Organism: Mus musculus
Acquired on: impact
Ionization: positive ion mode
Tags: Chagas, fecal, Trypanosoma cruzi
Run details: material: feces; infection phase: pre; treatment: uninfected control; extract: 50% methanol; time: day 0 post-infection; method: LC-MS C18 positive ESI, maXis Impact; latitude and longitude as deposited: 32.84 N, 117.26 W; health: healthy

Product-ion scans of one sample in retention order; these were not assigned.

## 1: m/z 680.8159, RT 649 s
Peak,m/e,Abund
1,117.096,56
2,389.254,56
3,433.278,66
4,447.295,77
5,505.338,55
6,621.419,58
7,665.448,57
8,677.456,60
9,677.711,100
10,677.959,74

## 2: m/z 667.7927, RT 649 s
Peak,m/e,Abund
1,117.097,7
2,389.254,9
3,409.271,9
4,438.291,7
5,447.297,11
6,467.312,10
7,505.337,8
8,563.378,7
9,621.420,10
10,667.793,100

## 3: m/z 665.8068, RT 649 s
Peak,m/e,Abund
1,117.096,61
2,389.255,74
3,409.271,52
4,438.291,60
5,447.295,100
6,467.311,57
7,496.335,46
8,505.338,71
9,563.379,60
10,621.418,75

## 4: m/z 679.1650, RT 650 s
Peak,m/e,Abund
1,117.096,62
2,380.249,60
3,389.255,69
4,409.270,64
5,431.282,72
6,433.280,67
7,447.295,79
8,489.324,67
9,505.337,71
10,677.459,100

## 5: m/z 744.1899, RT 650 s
Peak,m/e,Abund
1,99.086,62
2,117.096,100
3,157.128,58
4,175.137,95
5,447.295,51
6,468.303,54
7,505.337,56
8,563.382,60
9,621.421,65
10,737.502,65

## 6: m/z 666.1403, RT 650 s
Peak,m/e,Abund
1,380.249,53
2,389.254,76
3,409.271,58
4,438.291,70
5,447.295,100
6,467.313,59
7,496.333,50
8,505.338,80
9,563.380,66
10,621.420,87

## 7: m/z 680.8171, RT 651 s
Peak,m/e,Abund
1,117.096,67
2,175.137,61
3,389.254,67
4,433.281,67
5,447.296,79
6,491.321,63
7,505.336,66
8,621.422,62
9,665.448,61
10,677.711,100

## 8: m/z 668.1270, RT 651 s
Peak,m/e,Abund
1,389.253,11
2,409.270,12
3,438.291,15
4,447.294,15
5,467.312,12
6,496.333,11
7,505.336,11
8,621.418,13
9,666.452,11
10,668.127,100

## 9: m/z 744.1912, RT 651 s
Peak,m/e,Abund
1,117.096,100
2,175.137,91
3,409.267,60
4,410.262,59
5,439.282,62
6,447.296,86
7,468.306,66
8,505.337,65
9,679.462,62
10,737.504,90

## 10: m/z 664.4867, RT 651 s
Peak,m/e,Abund
1,380.251,56
2,389.253,74
3,409.271,72
4,438.290,72
5,447.296,100
6,467.314,67
7,496.332,60
8,505.336,69
9,563.378,67
10,621.421,73

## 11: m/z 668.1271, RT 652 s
Peak,m/e,Abund
1,380.250,9
2,389.255,12
3,409.270,15
4,438.291,12
5,447.296,16
6,467.312,13
7,505.336,12
8,563.379,12
9,621.421,13
10,668.128,100

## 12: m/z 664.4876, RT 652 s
Peak,m/e,Abund
1,380.248,62
2,389.254,83
3,409.270,73
4,438.292,78
5,447.296,100
6,467.313,67
7,496.334,58
8,505.337,82
9,563.378,81
10,621.421,89

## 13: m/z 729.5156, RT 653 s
Peak,m/e,Abund
1,117.096,100
2,175.138,81
3,438.292,66
4,446.286,74
5,447.296,94
6,504.331,68
7,505.333,78
8,563.378,63
9,621.419,58
10,679.460,63

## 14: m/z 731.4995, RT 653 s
Peak,m/e,Abund
1,117.096,6
2,389.252,6
3,438.292,7
4,446.290,9
5,447.293,8
6,475.307,7
7,496.332,6
8,505.335,6
9,563.378,7
10,731.501,100

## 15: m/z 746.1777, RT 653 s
Peak,m/e,Abund
1,117.096,9
2,389.254,8
3,410.262,7
4,439.278,7
5,447.295,8
6,468.301,8
7,497.324,8
8,679.460,7
9,737.502,7
10,746.178,100

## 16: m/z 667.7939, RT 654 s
Peak,m/e,Abund
1,380.249,6
2,389.255,8
3,409.271,7
4,438.291,7
5,447.295,10
6,467.312,7
7,505.337,8
8,563.379,7
9,621.421,8
10,667.794,100

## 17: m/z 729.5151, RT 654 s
Peak,m/e,Abund
1,99.086,67
2,117.096,100
3,175.139,90
4,389.255,72
5,446.290,71
6,447.296,86
7,504.332,70
8,505.337,83
9,621.418,77
10,679.463,72

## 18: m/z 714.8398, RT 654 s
Peak,m/e,Abund
1,117.096,100
2,175.138,89
3,389.254,67
4,438.290,77
5,447.294,83
6,453.298,69
7,505.336,73
8,621.417,79
9,667.794,69
10,679.463,75

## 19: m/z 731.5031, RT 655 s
Peak,m/e,Abund
1,117.096,6
2,389.255,6
3,417.267,6
4,438.290,5
5,446.290,7
6,447.295,8
7,475.311,5
8,505.337,6
9,621.425,6
10,731.503,100

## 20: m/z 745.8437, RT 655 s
Peak,m/e,Abund
1,117.095,6
2,175.137,5
3,389.254,5
4,409.268,5
5,439.281,6
6,447.295,7
7,468.305,5
8,497.323,6
9,563.377,5
10,745.844,100

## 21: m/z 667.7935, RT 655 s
Peak,m/e,Abund
1,389.255,8
2,409.270,7
3,438.291,8
4,447.296,9
5,467.313,8
6,496.333,5
7,505.337,8
8,563.379,7
9,621.421,8
10,667.794,100

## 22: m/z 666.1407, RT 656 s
Peak,m/e,Abund
1,117.096,46
2,380.250,50
3,389.254,68
4,409.270,59
5,438.292,65
6,447.296,100
7,467.313,60
8,505.337,84
9,563.380,73
10,621.421,85

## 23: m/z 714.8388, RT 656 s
Peak,m/e,Abund
1,117.097,97
2,175.137,87
3,409.272,84
4,447.297,100
5,453.296,77
6,467.312,77
7,505.335,80
8,621.421,84
9,679.462,84
10,709.475,80

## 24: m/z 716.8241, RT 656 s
Peak,m/e,Abund
1,424.276,7
2,447.297,7
3,453.298,7
4,482.316,7
5,679.462,7
6,713.985,8
7,714.237,13
8,714.487,11
9,714.739,7
10,716.826,100

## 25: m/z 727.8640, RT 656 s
Peak,m/e,Abund
1,117.096,95
2,409.270,71
3,438.294,80
4,446.289,83
5,447.295,78
6,467.316,87
7,504.329,73
8,505.337,77
9,725.240,99
10,725.494,100

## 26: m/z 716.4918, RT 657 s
Peak,m/e,Abund
1,117.096,5
2,419.263,5
3,424.274,5
4,447.296,5
5,482.317,5
6,679.461,5
7,713.984,6
8,714.234,9
9,714.483,7
10,716.492,100

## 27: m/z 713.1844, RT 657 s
Peak,m/e,Abund
1,117.097,100
2,175.137,70
3,395.256,78
4,409.271,83
5,438.291,71
6,447.296,86
7,467.315,72
8,505.336,78
9,679.462,81
10,709.475,77

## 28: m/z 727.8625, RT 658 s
Peak,m/e,Abund
1,117.096,56
2,175.138,52
3,389.254,51
4,417.267,55
5,447.295,67
6,505.336,51
7,679.459,50
8,724.995,59
9,725.245,76
10,725.490,100

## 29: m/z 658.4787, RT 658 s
Peak,m/e,Abund
1,117.096,21
2,389.253,23
3,438.293,19
4,447.295,20
5,563.376,18
6,655.447,64
7,655.698,100
8,655.947,71
9,656.197,40
10,656.448,23

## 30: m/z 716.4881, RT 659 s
Peak,m/e,Abund
1,424.274,5
2,447.293,5
3,453.293,5
4,482.315,4
5,511.338,4
6,621.416,5
7,713.978,5
8,714.230,7
9,714.481,7
10,716.488,100

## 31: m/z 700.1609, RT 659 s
Peak,m/e,Abund
1,117.095,100
2,175.137,70
3,409.269,69
4,447.294,66
5,460.301,64
6,505.335,65
7,563.376,68
8,679.458,62
9,696.807,61
10,697.145,83

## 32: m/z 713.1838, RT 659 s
Peak,m/e,Abund
1,117.096,98
2,409.268,72
3,419.261,72
4,438.289,82
5,447.293,76
6,453.294,100
7,482.313,89
8,505.333,81
9,621.416,80
10,679.460,85

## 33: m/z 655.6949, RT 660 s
Peak,m/e,Abund
1,117.096,20
2,175.137,15
3,389.254,14
4,447.292,26
5,467.310,22
6,505.334,18
7,563.371,18
8,621.417,14
9,652.199,18
10,655.695,100

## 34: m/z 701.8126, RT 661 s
Peak,m/e,Abund
1,117.095,7
2,402.262,5
3,409.267,6
4,431.281,6
5,438.288,6
6,447.293,5
7,460.300,6
8,467.309,5
9,679.455,6
10,701.812,100

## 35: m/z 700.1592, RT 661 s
Peak,m/e,Abund
1,117.095,100
2,157.126,67
3,175.136,71
4,389.250,68
5,447.293,77
6,491.317,68
7,505.333,72
8,563.373,73
9,665.443,81
10,679.457,75

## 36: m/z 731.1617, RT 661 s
Peak,m/e,Abund
1,117.096,6
2,175.136,5
3,438.288,6
4,446.288,6
5,463.287,6
6,504.327,5
7,505.331,6
8,533.349,5
9,621.416,5
10,731.163,100

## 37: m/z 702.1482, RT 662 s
Peak,m/e,Abund
1,431.279,9
2,433.279,9
3,447.294,8
4,460.302,10
5,467.309,9
6,489.321,8
7,505.337,8
8,665.445,8
9,679.461,8
10,702.148,100

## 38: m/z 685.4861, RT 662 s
Peak,m/e,Abund
1,117.096,40
2,409.271,44
3,438.290,40
4,447.294,50
5,505.336,45
6,621.418,40
7,679.459,54
8,682.133,47
9,682.462,100
10,682.800,44

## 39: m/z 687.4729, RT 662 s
Peak,m/e,Abund
1,389.253,11
2,409.270,14
3,438.290,17
4,447.295,16
5,467.312,15
6,505.334,13
7,667.455,13
8,667.789,13
9,679.461,15
10,687.473,100

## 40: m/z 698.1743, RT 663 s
Peak,m/e,Abund
1,117.095,90
2,175.137,75
3,409.269,80
4,431.282,96
5,433.279,84
6,447.294,100
7,505.336,79
8,563.378,78
9,621.416,77
10,679.461,75

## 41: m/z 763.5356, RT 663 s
Peak,m/e,Abund
1,87.050,54
2,99.085,62
3,117.096,91
4,175.136,100
5,233.178,53
6,439.280,54
7,447.296,53
8,468.304,67
9,505.333,54
10,760.180,54

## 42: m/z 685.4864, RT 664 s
Peak,m/e,Abund
1,117.096,86
2,389.253,74
3,438.291,76
4,447.295,100
5,467.310,75
6,505.336,70
7,563.378,88
8,621.417,87
9,679.461,91
10,682.465,84

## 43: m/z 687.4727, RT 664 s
Peak,m/e,Abund
1,389.253,12
2,409.270,15
3,438.290,14
4,447.294,15
5,467.311,14
6,496.332,12
7,505.335,13
8,621.418,11
9,679.459,14
10,687.473,100

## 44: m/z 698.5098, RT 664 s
Peak,m/e,Abund
1,117.096,76
2,175.137,79
3,431.280,85
4,447.293,100
5,460.303,86
6,489.321,82
7,563.378,80
8,621.416,88
9,665.446,81
10,679.459,98

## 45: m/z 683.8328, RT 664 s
Peak,m/e,Abund
1,117.096,62
2,389.254,72
3,409.270,75
4,438.290,83
5,447.294,100
6,467.310,79
7,505.335,83
8,563.376,72
9,621.419,79
10,679.461,97

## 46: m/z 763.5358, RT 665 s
Peak,m/e,Abund
1,99.086,53
2,117.095,100
3,157.127,60
4,175.137,74
5,447.295,58
6,467.310,57
7,555.366,56
8,679.457,55
9,739.484,63
10,761.765,72

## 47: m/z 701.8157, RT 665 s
Peak,m/e,Abund
1,117.096,6
2,402.262,5
3,431.283,5
4,433.278,5
5,447.295,5
6,467.311,5
7,563.381,4
8,621.419,5
9,679.461,5
10,701.815,100

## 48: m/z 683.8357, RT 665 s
Peak,m/e,Abund
1,389.253,76
2,409.270,86
3,438.290,78
4,447.295,100
5,467.312,81
6,496.333,72
7,505.336,85
8,563.377,74
9,621.422,82
10,679.461,89

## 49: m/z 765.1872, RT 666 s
Peak,m/e,Abund
1,117.096,5
2,175.138,4
3,409.271,4
4,439.281,5
5,447.294,4
6,468.303,5
7,497.324,4
8,563.376,4
9,739.482,4
10,765.190,100

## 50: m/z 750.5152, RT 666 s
Peak,m/e,Abund
1,117.096,6
2,175.138,4
3,389.251,5
4,438.291,5
5,446.289,5
6,475.311,5
7,505.335,5
8,563.378,4
9,621.419,4
10,750.515,100

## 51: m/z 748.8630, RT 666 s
Peak,m/e,Abund
1,117.096,87
2,157.126,62
3,175.137,100
4,389.254,69
5,447.296,94
6,475.310,87
7,505.336,68
8,679.465,82
9,737.502,60
10,745.507,61

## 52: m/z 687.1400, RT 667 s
Peak,m/e,Abund
1,389.254,6
2,409.270,8
3,438.291,8
4,447.295,8
5,467.312,7
6,505.335,7
7,563.379,7
8,621.420,7
9,679.462,9
10,687.140,100

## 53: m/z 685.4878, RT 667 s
Peak,m/e,Abund
1,117.096,69
2,389.255,72
3,409.270,73
4,438.292,79
5,447.295,91
6,467.312,83
7,505.337,93
8,563.379,80
9,621.420,87
10,679.461,100

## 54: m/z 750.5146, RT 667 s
Peak,m/e,Abund
1,117.096,5
2,175.137,4
3,389.253,5
4,446.289,5
5,447.296,5
6,467.311,5
7,475.309,4
8,562.371,4
9,737.502,5
10,750.515,100

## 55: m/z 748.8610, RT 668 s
Peak,m/e,Abund
1,99.085,75
2,117.096,100
3,389.252,84
4,446.288,85
5,447.294,69
6,505.333,71
7,563.378,87
8,637.420,68
9,695.455,68
10,737.507,88

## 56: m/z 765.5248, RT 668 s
Peak,m/e,Abund
1,117.096,6
2,409.269,6
3,410.256,8
4,447.296,6
5,467.309,6
6,497.327,6
7,563.378,6
8,737.506,6
9,739.487,6
10,765.525,100

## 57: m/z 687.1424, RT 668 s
Peak,m/e,Abund
1,389.254,7
2,409.271,8
3,438.292,9
4,447.296,10
5,467.314,9
6,496.334,7
7,505.338,7
8,621.422,7
9,679.465,10
10,687.142,100

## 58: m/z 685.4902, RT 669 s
Peak,m/e,Abund
1,389.255,67
2,409.272,71
3,438.291,75
4,447.296,100
5,467.314,65
6,496.334,60
7,505.339,83
8,563.380,73
9,621.423,79
10,679.465,89

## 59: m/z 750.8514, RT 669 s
Peak,m/e,Abund
1,99.086,6
2,117.096,8
3,409.271,6
4,438.292,6
5,446.290,6
6,447.296,7
7,475.313,6
8,504.332,7
9,679.464,6
10,750.851,100

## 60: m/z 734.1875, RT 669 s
Peak,m/e,Abund
1,117.096,83
2,175.138,82
3,389.254,68
4,438.291,62
5,447.299,69
6,453.295,63
7,505.337,64
8,686.802,88
9,687.146,100
10,687.479,68

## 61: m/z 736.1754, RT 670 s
Peak,m/e,Abund
1,117.097,10
2,409.271,8
3,424.280,7
4,438.288,9
5,453.297,8
6,482.317,7
7,496.332,7
8,511.342,8
9,687.146,9
10,736.175,100

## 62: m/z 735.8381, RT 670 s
Peak,m/e,Abund
1,117.096,5
2,409.270,6
3,424.276,6
4,438.291,6
5,447.296,6
6,453.295,5
7,467.314,5
8,482.318,5
9,563.382,5
10,735.841,100

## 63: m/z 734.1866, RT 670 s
Peak,m/e,Abund
1,117.097,99
2,175.137,85
3,395.253,67
4,424.275,80
5,438.290,65
6,505.336,100
7,621.418,71
8,679.461,67
9,687.141,73
10,709.475,84

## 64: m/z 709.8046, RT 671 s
Peak,m/e,Abund
1,686.806,96
2,687.139,100
3,687.475,57
4,687.808,33
5,688.144,15
6,706.485,15
7,706.824,11
8,707.471,10
9,707.723,12
10,707.972,10

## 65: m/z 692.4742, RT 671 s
Peak,m/e,Abund
1,117.095,13
2,175.138,14
3,226.958,13
4,438.286,12
5,467.314,12
6,496.338,17
7,525.358,12
8,674.701,17
9,689.141,12
10,692.473,100

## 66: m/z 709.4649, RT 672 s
Peak,m/e,Abund
1,686.802,78
2,687.137,100
3,687.472,69
4,687.807,35
5,688.139,14
6,706.145,15
7,706.482,28
8,706.818,13
9,707.153,11
10,707.474,10

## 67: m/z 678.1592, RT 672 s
Peak,m/e,Abund
1,117.096,49
2,409.267,51
3,438.289,53
4,447.293,64
5,467.308,49
6,505.334,58
7,563.375,59
8,674.699,100
9,674.949,93
10,675.200,69

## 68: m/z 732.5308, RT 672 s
Peak,m/e,Abund
1,117.095,67
2,395.254,62
3,424.272,65
4,438.288,60
5,447.294,70
6,453.293,100
7,477.304,62
8,482.314,64
9,496.331,60
10,511.335,67

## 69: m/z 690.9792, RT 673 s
Peak,m/e,Abund
1,687.137,23
2,687.471,100
3,687.806,59
4,688.140,23
5,688.473,9

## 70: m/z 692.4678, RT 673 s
Peak,m/e,Abund
1,117.095,14
2,175.137,20
3,431.280,13
4,438.287,17
5,467.311,13
6,518.341,14
7,674.703,16
8,674.945,14
9,688.810,21
10,692.469,100

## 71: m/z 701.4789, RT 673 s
Peak,m/e,Abund
1,117.095,9
2,226.954,9
3,431.280,9
4,447.294,10
5,460.301,9
6,467.310,13
7,679.461,12
8,698.456,10
9,698.958,9
10,701.478,100

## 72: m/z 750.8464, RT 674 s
Peak,m/e,Abund
1,117.096,7
2,409.269,6
3,446.288,9
4,447.289,7
5,467.308,6
6,475.307,6
7,504.331,9
8,679.458,6
9,737.503,6
10,750.845,100

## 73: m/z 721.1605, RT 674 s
Peak,m/e,Abund
1,175.137,6
2,433.280,6
3,438.292,7
4,447.295,9
5,460.303,6
6,467.310,5
7,505.335,5
8,563.375,6
9,679.460,5
10,721.159,100

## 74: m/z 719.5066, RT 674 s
Peak,m/e,Abund
1,117.095,69
2,175.136,67
3,409.269,63
4,447.292,69
5,467.309,64
6,505.336,76
7,621.416,69
8,716.153,71
9,716.489,100
10,716.823,100

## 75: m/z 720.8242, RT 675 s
Peak,m/e,Abund
1,117.095,7
2,409.268,7
3,431.282,6
4,433.277,8
5,438.287,8
6,447.295,6
7,460.304,7
8,467.310,7
9,496.335,7
10,720.826,100

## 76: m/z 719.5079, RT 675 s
Peak,m/e,Abund
1,117.094,88
2,175.137,98
3,433.279,81
4,438.288,80
5,447.294,97
6,460.302,93
7,505.334,83
8,563.374,76
9,679.460,100
10,716.487,90

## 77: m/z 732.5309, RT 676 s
Peak,m/e,Abund
1,117.096,88
2,175.135,100
3,409.270,63
4,419.262,71
5,424.274,81
6,447.292,73
7,482.317,96
8,496.332,69
9,679.455,64
10,709.467,67

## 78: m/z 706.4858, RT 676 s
Peak,m/e,Abund
1,438.289,12
2,467.309,11
3,686.801,40
4,687.137,38
5,687.471,20
6,702.974,18
7,703.224,26
8,703.474,23
9,703.724,11
10,706.483,100

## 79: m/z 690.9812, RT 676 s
Peak,m/e,Abund
1,687.136,26
2,687.471,100
3,687.806,65
4,688.139,22
5,688.215,4
6,688.473,11

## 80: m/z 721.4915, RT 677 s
Peak,m/e,Abund
1,117.095,7
2,409.268,6
3,431.282,6
4,438.291,8
5,460.300,6
6,467.306,7
7,489.321,6
8,496.327,6
9,679.454,6
10,721.492,100

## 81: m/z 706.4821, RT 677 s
Peak,m/e,Abund
1,409.267,8
2,438.288,12
3,467.310,10
4,679.453,8
5,686.799,13
6,687.132,14
7,687.469,8
8,703.221,15
9,703.472,9
10,706.481,100

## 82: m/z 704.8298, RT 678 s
Peak,m/e,Abund
1,438.286,49
2,447.292,50
3,467.309,51
4,505.331,54
5,686.799,49
6,701.472,73
7,701.808,100
8,702.148,62
9,702.973,63
10,703.222,100

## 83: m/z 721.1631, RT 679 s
Peak,m/e,Abund
1,117.096,5
2,402.263,5
3,409.267,5
4,438.291,4
5,460.303,5
6,489.325,5
7,496.331,5
8,518.346,4
9,665.449,5
10,721.162,100

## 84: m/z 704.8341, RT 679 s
Peak,m/e,Abund
1,389.253,73
2,409.269,72
3,438.288,65
4,447.294,88
5,467.310,70
6,505.336,78
7,679.461,76
8,701.815,100
9,702.977,67
10,703.228,82

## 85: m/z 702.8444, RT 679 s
Peak,m/e,Abund
1,389.255,88
2,409.270,70
3,438.290,100
4,447.296,88
5,467.311,80
6,496.330,61
7,505.335,66
8,563.374,69
9,621.419,70
10,679.461,66

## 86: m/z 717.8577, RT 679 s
Peak,m/e,Abund
1,117.096,83
2,402.260,84
3,409.270,73
4,431.281,100
5,438.289,85
6,447.294,78
7,467.311,77
8,489.322,78
9,505.336,74
10,679.461,78

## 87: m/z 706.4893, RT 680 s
Peak,m/e,Abund
1,380.252,7
2,409.273,9
3,438.293,10
4,447.297,9
5,467.314,8
6,496.335,7
7,505.337,8
8,563.380,7
9,679.464,9
10,706.489,100

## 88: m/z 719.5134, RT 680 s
Peak,m/e,Abund
1,117.096,88
2,175.138,71
3,431.283,93
4,447.296,100
5,467.313,69
6,489.327,93
7,665.448,69
8,679.463,77
9,717.739,71
10,717.992,82

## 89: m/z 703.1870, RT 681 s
Peak,m/e,Abund
1,389.255,82
2,409.272,83
3,438.292,85
4,447.297,100
5,467.314,93
6,496.335,88
7,505.338,86
8,563.381,77
9,621.422,76
10,679.466,75

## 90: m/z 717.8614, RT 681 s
Peak,m/e,Abund
1,117.096,94
2,409.271,71
3,431.284,89
4,438.294,78
5,447.296,80
6,460.305,100
7,467.312,70
8,489.324,85
9,496.334,89
10,679.468,75

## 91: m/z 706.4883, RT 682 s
Peak,m/e,Abund
1,389.254,7
2,409.272,8
3,438.291,9
4,447.296,7
5,467.311,9
6,496.333,6
7,505.336,7
8,621.421,6
9,679.462,8
10,706.488,100

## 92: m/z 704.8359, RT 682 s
Peak,m/e,Abund
1,389.253,85
2,409.270,86
3,438.291,100
4,447.297,100
5,467.312,94
6,496.333,86
7,505.338,93
8,563.379,83
9,621.420,84
10,679.462,91

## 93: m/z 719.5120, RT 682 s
Peak,m/e,Abund
1,117.096,93
2,431.283,100
3,433.281,80
4,438.292,80
5,447.297,74
6,489.326,85
7,505.337,94
8,621.421,73
9,679.464,83
10,717.738,75

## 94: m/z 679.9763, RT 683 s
Peak,m/e,Abund
1,117.097,43
2,409.273,33
3,438.289,34
4,525.354,32
5,676.971,82
6,677.215,100
7,677.410,90
8,677.463,75
9,677.718,58
10,678.460,36

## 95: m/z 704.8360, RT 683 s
Peak,m/e,Abund
1,389.253,77
2,409.271,79
3,438.290,95
4,447.294,99
5,467.312,81
6,496.333,64
7,505.337,81
8,563.378,81
9,621.420,82
10,679.462,100

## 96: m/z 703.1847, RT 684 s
Peak,m/e,Abund
1,380.250,63
2,389.253,60
3,409.271,92
4,438.291,100
5,447.295,93
6,467.312,97
7,496.333,83
8,505.336,81
9,621.420,72
10,679.463,86

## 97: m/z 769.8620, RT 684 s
Peak,m/e,Abund
1,175.139,4
2,226.955,4
3,409.272,4
4,417.267,4
5,446.287,5
6,447.296,5
7,467.313,5
8,475.814,5
9,504.329,7
10,769.863,100

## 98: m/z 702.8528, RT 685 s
Peak,m/e,Abund
1,389.254,75
2,409.272,85
3,438.292,96
4,447.297,100
5,467.313,99
6,496.334,75
7,505.338,83
8,563.380,67
9,621.421,79
10,679.464,91

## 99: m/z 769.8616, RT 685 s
Peak,m/e,Abund
1,117.097,7
2,409.270,4
3,417.271,4
4,438.292,5
5,446.289,4
6,447.296,4
7,467.311,4
8,533.350,4
9,562.373,4
10,769.864,100

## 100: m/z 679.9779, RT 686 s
Peak,m/e,Abund
1,117.097,23
2,525.350,24
3,676.966,68
4,677.214,100
5,677.417,72
6,677.468,96
7,677.720,45
8,677.959,79
9,678.209,75
10,678.459,82

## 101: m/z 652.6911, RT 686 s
Peak,m/e,Abund
1,226.956,7
2,371.245,8
3,393.213,7
4,489.326,10
5,496.330,9
6,505.333,8
7,525.356,10
8,563.373,9
9,649.424,9
10,652.689,100

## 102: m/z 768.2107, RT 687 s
Peak,m/e,Abund
1,117.098,57
2,175.139,100
3,226.957,65
4,446.289,64
5,447.296,76
6,467.313,74
7,475.316,92
8,505.341,63
9,737.498,61
10,753.508,64

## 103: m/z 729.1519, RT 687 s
Peak,m/e,Abund
1,706.157,90
2,706.492,100
3,706.824,64
4,707.158,31
5,707.493,16
6,725.495,12
7,725.837,11
8,726.171,12
9,726.500,7
10,727.475,11

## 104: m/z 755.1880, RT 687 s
Peak,m/e,Abund
1,117.096,5
2,424.277,5
3,447.301,5
4,453.300,6
5,482.322,6
6,540.362,5
7,706.154,8
8,706.491,9
9,706.827,5
10,755.189,100

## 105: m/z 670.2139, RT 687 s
Peak,m/e,Abund
1,226.956,11
2,467.313,8
3,562.372,9
4,666.465,9
5,666.715,13
6,666.960,16
7,667.114,10
8,667.200,23
9,667.455,22
10,670.211,100

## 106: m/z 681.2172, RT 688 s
Peak,m/e,Abund
1,380.248,10
2,438.290,16
3,677.725,13
4,677.964,28
5,678.209,48
6,678.458,26
7,678.706,25
8,678.959,13
9,679.467,10
10,681.219,100

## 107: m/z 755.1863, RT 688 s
Peak,m/e,Abund
1,117.097,5
2,395.256,5
3,409.272,5
4,447.296,4
5,467.313,5
6,511.337,4
7,706.150,5
8,706.489,8
9,706.823,7
10,755.188,100

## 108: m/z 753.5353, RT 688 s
Peak,m/e,Abund
1,117.096,78
2,395.254,55
3,424.275,52
4,438.289,59
5,482.319,57
6,706.156,79
7,706.491,100
8,706.823,72
9,750.513,63
10,750.760,62

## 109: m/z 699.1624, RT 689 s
Peak,m/e,Abund
1,117.096,63
2,175.138,58
3,438.292,67
4,447.295,100
5,467.313,59
6,496.333,67
7,505.337,79
8,563.380,63
9,621.421,61
10,679.465,69

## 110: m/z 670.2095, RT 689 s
Peak,m/e,Abund
1,158.968,8
2,226.955,16
3,446.288,10
4,562.368,8
5,666.709,21
6,666.955,21
7,667.200,31
8,667.452,22
9,667.704,15
10,670.209,100

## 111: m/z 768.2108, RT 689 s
Peak,m/e,Abund
1,115.081,63
2,117.096,99
3,157.129,62
4,226.955,100
5,409.267,73
6,417.267,63
7,447.298,69
8,504.329,83
9,637.418,62
10,765.526,60

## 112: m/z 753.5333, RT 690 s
Peak,m/e,Abund
1,117.096,86
2,424.275,72
3,447.295,80
4,453.297,84
5,482.316,96
6,511.343,73
7,679.466,71
8,706.154,73
9,706.488,100
10,750.511,91

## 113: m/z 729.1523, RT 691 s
Peak,m/e,Abund
1,706.152,86
2,706.489,100
3,706.821,59
4,707.155,32
5,707.492,12
6,725.496,57
7,725.833,58
8,726.166,51
9,726.503,23
10,727.477,11

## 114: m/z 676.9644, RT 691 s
Peak,m/e,Abund
1,117.097,55
2,460.306,45
3,467.306,48
4,467.811,53
5,518.355,43
6,525.354,67
7,526.349,47
8,555.358,52
9,674.704,58
10,676.965,100

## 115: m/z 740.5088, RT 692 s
Peak,m/e,Abund
1,117.096,5
2,409.271,6
3,431.280,5
4,438.291,5
5,460.301,5
6,467.312,5
7,505.336,5
8,679.462,5
9,737.501,5
10,740.507,100

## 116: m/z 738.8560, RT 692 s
Peak,m/e,Abund
1,175.138,91
2,389.255,75
3,409.269,78
4,431.278,72
5,438.287,75
6,460.301,95
7,496.329,100
8,735.838,72
9,736.490,88
10,736.741,80

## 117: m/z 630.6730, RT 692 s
Peak,m/e,Abund
1,158.967,13
2,226.953,18
3,409.267,4
4,431.280,5
5,433.276,4
6,460.298,5
7,467.310,4
8,518.347,4
9,547.359,5
10,630.675,100

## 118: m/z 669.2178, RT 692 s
Peak,m/e,Abund
1,158.968,12
2,226.954,25
3,665.956,31
4,666.208,71
5,666.456,55
6,666.708,43
7,666.950,72
8,667.199,100
9,667.448,67
10,667.700,50
